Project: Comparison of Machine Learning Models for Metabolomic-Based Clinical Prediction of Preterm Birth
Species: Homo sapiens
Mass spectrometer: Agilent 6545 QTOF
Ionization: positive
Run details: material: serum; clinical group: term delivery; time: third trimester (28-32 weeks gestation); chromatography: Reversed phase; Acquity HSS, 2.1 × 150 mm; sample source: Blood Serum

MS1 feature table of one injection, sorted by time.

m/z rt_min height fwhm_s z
235.070 4.40 1.4e3 3 -
377.177 4.40 7.8e2 5 -
477.306 4.41 3.4e3 10 1
239.088 4.41 2.8e3 5 -
521.255 4.41 5.4e2 3 -
528.289 4.41 5.2e2 15 -
237.068 4.41 4.8e2 3 -
501.293 4.42 1.7e3 10 -
361.182 4.42 9.3e2 3 -
609.789 4.42 8.4e2 3 2
739.329 4.42 7.6e2 3 2
109.101 4.42 7.4e2 5 -
427.754 4.42 6.8e2 10 -
486.783 4.42 4.5e2 12 -
497.774 4.42 7.4e2 11 -
252.066 4.42 5.2e2 3 -
183.101 4.43 1.8e3 5 -
192.099 4.43 9.6e2 4 -
169.120 4.43 7.9e2 3 -
231.090 4.43 7.2e2 3 -
69.070 4.43 6.3e2 3 -
380.253 4.43 5.2e2 4 -
300.180 4.43 5.0e2 3 -
225.073 4.43 2.0e3 6 -
475.290 4.43 1.2e3 11 -
263.124 4.43 5.1e2 3 -
283.114 4.44 9.1e2 13 -
663.382 4.44 7.8e2 9 -
849.489 4.44 6.3e2 23 -
666.381 4.44 5.3e2 21 1
279.120 4.44 5.1e2 4 -
506.778 4.44 4.9e2 13 -
989.565 4.45 2.1e3 13 1
456.254 4.45 7.4e2 2 -
516.759 4.45 5.2e2 4 2
254.108 4.45 9.9e2 8 -
253.152 4.45 7.6e2 3 -
204.099 4.45 4.8e2 5 -
749.381 4.46 6.9e2 3 1
506.277 4.46 9.8e2 13 -
498.275 4.46 4.9e2 23 -
649.367 4.46 4.6e2 12 -
874.502 4.47 3.0e3 14 -
193.084 4.47 2.5e3 5 1
258.131 4.47 1.7e3 7 -
514.306 4.47 1.4e3 10 -
476.303 4.47 1.2e3 3 -
257.099 4.47 1.0e3 4 -
251.088 4.47 6.8e2 7 -
475.792 4.47 6.6e2 10 -
88.509 4.47 6.4e2 18 -
505.271 4.47 5.9e2 12 2
747.420 4.47 5.6e2 12 -
221.078 4.47 5.0e2 18 -
511.288 4.47 9.6e2 20 -
126.091 4.47 8.1e2 4 -
848.487 4.48 1.3e3 19 -
892.512 4.48 1.0e3 15 -
285.130 4.48 8.3e2 4 -
212.119 4.48 8.1e2 3 -
286.200 4.48 5.9e2 3 -
149.552 4.48 4.9e2 3 -
552.806 4.48 1.4e3 11 -
255.119 4.48 1.4e3 10 -
254.174 4.48 8.7e2 3 -
494.274 4.48 5.0e2 12 -
179.068 4.49 1.6e3 5 -
407.224 4.49 1.3e3 4 -
155.107 4.49 7.5e2 4 -
483.286 4.49 6.3e2 10 2
101.059 4.49 5.9e2 8 -
190.085 4.49 4.8e2 3 -
583.824 4.49 4.7e2 13 -
875.504 4.50 1.2e3 17 -
341.216 4.50 1.1e3 3 -
502.260 4.50 4.5e2 6 -
344.194 4.50 1.0e3 5 -
185.128 4.50 8.2e2 3 -
101.949 4.50 6.4e2 26 -
175.074 4.51 1.4e3 3 -
246.139 4.51 5.8e2 4 -
254.137 4.51 5.5e2 4 -
175.131 4.51 5.2e2 7 -
289.153 4.51 5.0e2 2 -
553.810 4.51 4.6e2 13 -
194.115 4.51 4.5e2 4 -
258.242 4.51 7.1e2 3 -
927.528 4.51 5.0e2 18 -
153.091 4.51 4.9e2 24 -
541.815 4.52 7.1e2 12 1
562.313 4.52 6.1e2 15 2
731.408 4.52 6.8e2 15 -
552.314 4.52 5.3e2 5 -
694.379 4.52 4.6e2 15 -
549.807 4.52 4.5e2 11 -
504.279 4.53 4.6e2 14 -
566.330 4.53 3.2e3 10 -
608.340 4.53 1.9e3 19 -
561.811 4.53 1.0e3 11 1
553.308 4.53 1.0e3 13 -
530.824 4.53 8.4e2 12 2
959.555 4.53 7.8e2 22 -
617.847 4.53 7.2e2 12 -
186.112 4.53 6.3e2 3 -
560.806 4.53 5.4e2 18 2
542.315 4.53 5.3e2 11 2
777.449 4.53 5.0e2 19 -
192.099 4.54 2.0e3 3 -
857.486 4.54 6.1e2 10 1
120.081 4.54 5.8e2 6 -
166.086 4.54 1.4e3 4 -
191.029 4.54 6.1e2 4 -
565.282 4.54 6.1e2 4 -
170.118 4.54 5.9e2 5 -
269.099 4.56 9.8e2 4 -
230.139 4.56 6.1e2 6 -
960.555 4.56 4.7e2 27 -
248.125 4.56 2.5e3 3 1
210.110 4.56 1.5e3 3 -
253.141 4.56 1.4e3 6 -
609.343 4.56 7.8e2 20 -
476.268 4.56 5.9e2 13 -
213.073 4.56 5.4e2 3 -
985.570 4.57 1.8e3 15 1
152.070 4.57 7.3e2 3 -
249.109 4.57 6.3e2 4 -
226.143 4.57 4.5e2 2 -
588.374 4.57 3.0e3 4 1
386.204 4.57 2.7e3 4 1
294.690 4.57 1.2e3 4 2
125.095 4.57 5.4e2 5 -
617.345 4.58 1.1e3 12 1
567.328 4.58 1.0e3 10 -
608.842 4.58 9.4e2 13 -
224.127 4.58 9.3e2 3 -
597.850 4.58 5.0e2 11 2
123.081 4.58 1.3e3 6 -
313.664 4.58 7.8e2 4 -
111.080 4.58 7.0e2 8 -
616.342 4.58 5.5e2 22 2
196.096 4.59 9.8e2 3 -
586.358 4.59 9.3e2 12 2
260.155 4.59 8.4e2 10 -
217.143 4.59 7.0e2 4 -
358.209 4.59 1.5e3 4 1
323.122 4.59 9.2e2 4 -
283.164 4.59 7.8e2 3 -
199.131 4.60 1.6e3 4 -
460.733 4.60 9.1e2 4 2
212.071 4.60 7.6e2 3 -
251.175 4.60 6.3e2 3 -
347.166 4.61 1.3e3 7 -
520.331 4.61 7.2e2 3 -
413.227 4.61 6.5e2 4 -
402.235 4.61 1.6e3 4 1
481.276 4.61 7.4e2 4 -
337.211 4.62 5.3e2 7 -
150.089 4.62 3.4e3 4 -
239.070 4.62 2.7e3 4 -
193.077 4.62 1.5e3 4 -
104.044 4.62 1.4e3 4 -
245.087 4.62 8.6e2 4 -
251.146 4.62 4.7e2 2 -
174.092 4.63 2.2e3 3 2
138.063 4.63 2.1e3 4 -
58.065 4.63 1.9e3 4 -
695.393 4.63 5.0e2 23 -
114.091 4.63 4.8e2 4 -
211.142 4.63 1.4e3 4 -
265.104 4.63 1.3e3 9 -
97.065 4.63 8.9e2 11 -
143.060 4.63 6.6e2 3 -
118.051 4.63 6.2e2 4 -
451.250 4.63 6.1e2 4 -
842.476 4.63 5.7e2 14 1
968.554 4.63 4.5e2 12 -
135.080 4.64 5.8e2 6 -
252.159 4.64 4.8e2 2 -
241.141 4.64 6.1e2 3 -
221.078 4.64 5.0e2 8 -
123.091 4.64 4.8e2 13 -
349.210 4.64 4.6e2 4 -
234.123 4.65 1.0e3 3 -
263.125 4.65 6.3e2 3 -
663.875 4.66 1.2e3 13 2
137.096 4.66 8.5e2 6 -
469.277 4.66 7.8e2 7 1
673.380 4.66 7.4e2 13 -
641.892 4.66 6.6e2 12 2
615.347 4.66 5.4e2 22 -
139.075 4.66 1.2e3 6 -
307.099 4.66 9.2e2 3 -
931.545 4.66 6.1e2 14 -
109.100 4.66 5.3e2 18 -
652.883 4.66 5.0e2 13 -
694.892 4.66 4.7e2 17 -
192.102 4.67 1.4e3 4 -
183.063 4.67 1.2e3 4 -
385.242 4.67 8.5e2 3 -
609.309 4.67 5.2e2 4 -
212.098 4.67 5.2e2 9 -
679.389 4.67 4.5e2 13 -
129.091 4.67 5.6e2 11 -
205.044 4.67 5.3e2 3 -
233.115 4.68 1.5e3 3 -
622.355 4.68 7.0e2 22 -
400.220 4.68 5.4e2 3 -
719.408 4.68 1.7e3 18 1
420.295 4.68 7.9e2 3 -
350.726 4.68 4.9e2 9 -
225.110 4.69 3.1e3 7 1
286.237 4.69 1.7e3 3 -
699.441 4.69 1.1e3 10 1
244.084 4.69 7.9e2 4 -
369.198 4.69 5.7e2 11 -
671.876 4.69 5.4e2 22 -
697.425 4.69 5.0e2 12 -
679.886 4.69 4.7e2 13 2
261.156 4.69 1.2e3 3 -
449.213 4.69 4.8e2 3 -
279.120 4.69 4.5e2 8 -
217.143 4.70 1.7e3 3 -
283.151 4.70 1.3e3 6 -
719.910 4.70 1.1e3 10 1
672.879 4.70 9.2e2 14 -
229.107 4.71 3.0e3 3 -
169.086 4.71 1.5e3 4 -
471.737 4.71 1.3e3 4 2
163.549 4.71 1.3e3 4 -
350.225 4.71 1.1e3 13 -
250.144 4.71 7.8e2 3 -
727.411 4.71 7.3e2 12 2
670.881 4.71 5.7e2 14 -
211.058 4.71 5.4e2 4 -
291.080 4.71 5.1e2 3 -
143.036 4.71 4.8e2 2 -
729.416 4.71 4.7e2 13 -
750.928 4.71 4.7e2 16 -
143.117 4.71 1.2e3 3 -
289.102 4.71 7.6e2 3 -
775.946 4.71 6.5e2 11 -
112.533 4.71 6.5e2 3 -
806.461 4.71 6.0e2 17 -
189.051 4.71 6.0e2 3 -
672.377 4.71 4.9e2 17 -
724.429 4.71 4.5e2 15 -
386.204 4.72 2.9e3 3 1
211.131 4.72 1.1e3 5 -
564.355 4.72 4.7e2 3 -
295.151 4.72 4.6e2 9 -
103.054 4.72 4.5e2 3 -
238.180 4.72 1.6e3 3 -
728.413 4.72 1.3e3 10 2
335.135 4.72 1.2e3 3 -
783.947 4.72 1.2e3 10 1
223.110 4.72 7.3e2 3 -
531.802 4.72 6.2e2 14 2
109.064 4.72 4.5e2 4 -
774.942 4.73 1.3e3 12 2
783.444 4.73 5.4e2 12 -
172.133 4.73 4.5e2 12 -
219.099 4.73 6.5e2 8 -
265.121 4.73 6.0e2 1 -
805.961 4.73 5.3e2 11 1
791.457 4.73 4.9e2 17 -
784.449 4.74 1.0e3 11 -
483.776 4.74 6.6e2 16 -
838.977 4.74 5.1e2 14 -
279.096 4.74 9.2e2 3 -
414.235 4.74 9.2e2 20 -
587.337 4.74 7.3e2 12 2
216.100 4.74 6.8e2 3 -
323.122 4.74 5.9e2 4 -
861.995 4.74 5.3e2 12 -
597.765 4.74 4.6e2 2 -
830.978 4.75 1.2e3 11 -
289.161 4.75 6.7e2 8 -
782.945 4.75 5.7e2 17 -
424.732 4.75 4.9e2 12 -
790.954 4.75 4.7e2 14 -
677.398 4.75 2.4e3 12 1
323.094 4.75 5.7e2 3 -
736.441 4.76 1.9e3 17 1
168.138 4.76 1.7e3 3 -
592.345 4.76 1.1e3 10 -
733.423 4.76 6.4e2 22 -
253.140 4.77 2.7e3 6 1
405.759 4.77 1.0e3 11 2
283.114 4.77 9.0e2 7 -
329.156 4.77 8.7e2 4 -
416.750 4.77 5.5e2 11 -
179.068 4.77 2.0e3 17 -
698.405 4.77 8.0e2 13 -
231.099 4.77 7.3e2 6 -
261.069 4.77 4.7e2 3 -
790.457 4.77 4.5e2 17 -
839.481 4.78 1.2e3 11 2
218.115 4.78 1.1e3 3 -
495.275 4.78 4.7e2 4 -
209.115 4.78 2.4e3 4 1
121.088 4.78 1.4e3 3 -
830.476 4.78 1.4e3 14 1
427.741 4.78 6.8e2 9 -
726.415 4.78 5.6e2 15 2
126.593 4.79 8.5e2 3 -
281.098 4.79 6.1e2 9 -
122.096 4.79 5.3e2 9 -
896.018 4.79 5.2e2 11 2
234.149 4.79 4.6e2 4 -
221.078 4.79 7.4e2 4 -
666.270 4.79 5.9e2 3 2
112.533 4.79 5.2e2 4 -
655.280 4.79 5.1e2 3 2
638.383 4.79 4.5e2 23 -
886.010 4.80 9.9e2 11 -
642.870 4.80 7.4e2 12 1
838.479 4.80 6.5e2 14 -
792.200 4.80 6.0e2 4 -
189.050 4.80 5.9e2 4 -
781.949 4.80 5.2e2 14 -
845.489 4.80 5.0e2 23 2
576.350 4.80 4.7e2 14 -
161.057 4.80 1.9e3 3 -
895.015 4.80 1.0e3 10 -
165.089 4.81 2.2e3 3 -
197.078 4.81 1.4e3 4 -
211.143 4.81 1.2e3 3 -
391.193 4.81 1.1e3 6 -
122.058 4.81 1.0e3 4 -
951.050 4.81 8.9e2 11 -
791.798 4.81 6.4e2 5 -
272.185 4.82 1.9e3 3 -
260.139 4.82 8.9e2 3 -
791.997 4.82 7.8e2 5 -
887.014 4.82 6.4e2 12 -
643.371 4.82 5.5e2 13 2
429.268 4.82 5.2e2 3 -
917.027 4.82 4.9e2 11 2
894.514 4.82 4.8e2 20 -
792.401 4.82 4.5e2 3 -
249.109 4.82 2.9e3 4 1
318.164 4.82 1.3e3 3 2
580.345 4.82 1.1e3 5 1
215.126 4.82 9.1e2 7 -
789.463 4.82 8.4e2 18 -
753.938 4.82 6.6e2 11 -
95.086 4.82 6.0e2 7 -
837.483 4.82 5.4e2 16 -
749.448 4.82 5.1e2 21 -
234.113 4.82 4.8e2 3 -
181.084 4.83 2.2e3 8 -
203.067 4.83 6.1e2 7 -
893.518 4.83 5.9e2 23 2
475.324 4.83 5.2e2 3 -
613.339 4.83 1.5e3 3 1
886.512 4.83 1.2e3 11 -
539.312 4.83 1.0e3 15 -
941.544 4.83 1.0e3 15 2
895.516 4.83 9.4e2 12 -
191.068 4.84 1.5e3 4 -
483.275 4.84 1.1e3 13 1
950.548 4.84 9.8e2 12 1
461.293 4.84 8.9e2 13 -
233.115 4.84 6.6e2 6 -
197.116 4.84 5.7e2 5 -
902.523 4.84 4.8e2 18 2
151.075 4.84 4.5e2 3 -
297.180 4.84 3.1e3 3 1
421.240 4.84 3.1e3 5 1
957.573 4.84 2.1e3 17 1
123.081 4.84 1.2e3 6 -
273.130 4.84 1.0e3 4 -
455.261 4.84 6.1e2 3 -
698.905 4.84 5.6e2 10 2
323.122 4.84 5.2e2 3 -
595.346 4.84 5.1e2 19 -
194.115 4.85 2.3e3 12 1
788.466 4.85 1.5e3 14 -
538.809 4.85 1.3e3 16 1
247.055 4.85 9.5e2 5 -
754.438 4.85 6.2e2 15 -
201.112 4.85 5.1e2 6 -
98.044 4.85 9.0e2 3 -
527.818 4.85 6.7e2 12 -
461.794 4.85 5.3e2 13 -
472.283 4.86 7.3e2 16 -
98.976 4.86 6.4e2 3 -
846.506 4.87 3.2e3 18 1
207.099 4.87 2.5e3 4 1
124.534 4.87 8.0e2 4 -
949.549 4.87 5.9e2 17 -
200.060 4.87 5.5e2 4 -
118.557 4.87 5.4e2 3 -
271.060 4.87 5.3e2 3 -
317.156 4.87 1.1e3 10 -
704.417 4.87 4.5e2 13 -
229.104 4.88 2.5e3 6 -
372.225 4.88 9.3e2 4 -
809.472 4.88 7.0e2 13 1
352.165 4.88 1.0e3 3 1
